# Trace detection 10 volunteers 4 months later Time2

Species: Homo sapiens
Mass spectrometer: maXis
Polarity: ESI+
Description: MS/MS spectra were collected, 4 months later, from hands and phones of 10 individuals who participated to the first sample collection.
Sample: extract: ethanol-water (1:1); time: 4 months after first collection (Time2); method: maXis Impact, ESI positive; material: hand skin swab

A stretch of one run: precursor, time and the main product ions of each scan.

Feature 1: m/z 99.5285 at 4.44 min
peak_mz      Abundance
-------------------------
79.0145      515
88.0061      530
88.0251      575
97.0041      439
97.0309      999
98.0104      946

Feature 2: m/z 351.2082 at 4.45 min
peak_mz      Abundance
-------------------------
169.0138     81
201.1781     72
205.0926     72
205.1256     87
209.0620     69
229.0730     72
246.1803     66
257.1449     77
268.1593     75
291.1560     66
303.1564     72
331.1340     83
333.1703     121
333.1994     67
340.1083     66
349.1929     172
349.2606     77
351.2128     999

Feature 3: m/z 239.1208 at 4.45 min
peak_mz      Abundance
-------------------------
87.9370      403
97.0630      386
97.0983      427
111.1165     467
136.0438     491
137.0979     676
139.9976     395
150.0603     523
151.0469     548
166.9862     483
178.1183     999
179.0689     459
188.0610     507
199.0497     362
209.0793     660
215.0175     403
218.1050     612
223.1327     564

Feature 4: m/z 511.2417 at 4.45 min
peak_mz      Abundance
-------------------------
113.0656     135
127.9007     147
147.1224     160
173.0585     145
193.0971     160
225.1119     233
245.0980     196
267.1174     137
338.1658     157
410.1169     179
421.2510     142
426.0069     169
431.2397     145
459.3026     142
509.1843     147
509.2279     255
509.3113     300
511.2455     999

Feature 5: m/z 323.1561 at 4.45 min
peak_mz      Abundance
-------------------------
109.0949     685
137.0625     595
139.0432     786
153.0297     741
176.0773     763
187.0688     640
193.1552     583
228.1071     572
239.1459     718
253.0856     628
256.1151     763
259.1275     651
282.0891     583
294.1283     617
304.1483     786
308.1389     741
312.1627     707
321.1808     999

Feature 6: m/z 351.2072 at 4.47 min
peak_mz      Abundance
-------------------------
143.9626     647
157.0192     772
177.0954     613
180.1330     659
181.1066     715
185.1248     681
190.0915     795
192.0944     761
205.1267     647
211.0667     738
222.1141     715
297.0229     659
302.9380     636
305.1764     692
316.1841     692
318.2293     613
342.1630     772
349.1903     999

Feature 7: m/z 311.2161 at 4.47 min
peak_mz      Abundance
-------------------------
135.1168     448
164.0900     527
165.1267     647
173.1169     775
176.1142     599
179.1007     400
210.0646     536
211.1639     456
223.1356     687
237.1464     488
254.9411     424
262.0961     400
275.2088     400
278.1286     512
292.1325     583
292.2028     471
293.2123     999
295.2298     591

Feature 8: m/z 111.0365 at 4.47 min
peak_mz      Abundance
-------------------------
79.0181      756
87.0100      548
87.0546      83
88.0214      458
91.0853      139
93.0906      208
97.0092      576
97.0282      999
97.0433      520
99.8832      139
100.0092     839
100.0344     395
100.9562     361
102.0369     83
109.0180     409

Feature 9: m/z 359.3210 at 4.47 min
peak_mz      Abundance
-------------------------
95.0480      58
97.0296      53
101.0582     69
107.0837     49
120.1028     94
151.0860     50
163.1150     58
173.0061     69
179.0581     61
190.1711     51
205.1210     58
227.9117     50
240.2320     999
241.2323     389
298.2467     104
307.0811     59
342.2477     69
357.1977     51

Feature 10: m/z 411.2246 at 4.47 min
peak_mz      Abundance
-------------------------
85.0606      736
95.0441      868
197.1168     946
229.0686     815
267.1368     762
268.0941     815
285.0984     723
323.1119     802
337.1417     762
347.2252     788
361.6501     881
368.1702     881
369.1293     841
375.2149     736
377.2184     749
399.2231     907
409.2041     999
409.7218     959

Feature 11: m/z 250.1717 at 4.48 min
peak_mz      Abundance
-------------------------
165.0603     618
166.0026     158
166.9398     513
173.1004     749
176.0719     552
181.9969     631
198.1297     486
215.1429     500
223.0643     394
229.1078     907
230.1194     999
232.0830     618
233.1150     578
241.0733     934
241.1042     710
242.1282     578
247.0460     644
248.2299     210

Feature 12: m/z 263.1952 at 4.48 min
peak_mz      Abundance
-------------------------
91.0570      340
93.0695      274
109.0658     269
109.1074     254
142.0467     269
172.0572     299
175.1093     299
204.0194     304
207.1011     279
209.0475     309
220.9440     274
223.1456     289
223.9718     279
228.1251     259
230.1133     294
244.0334     279
255.1109     385
263.1967     999
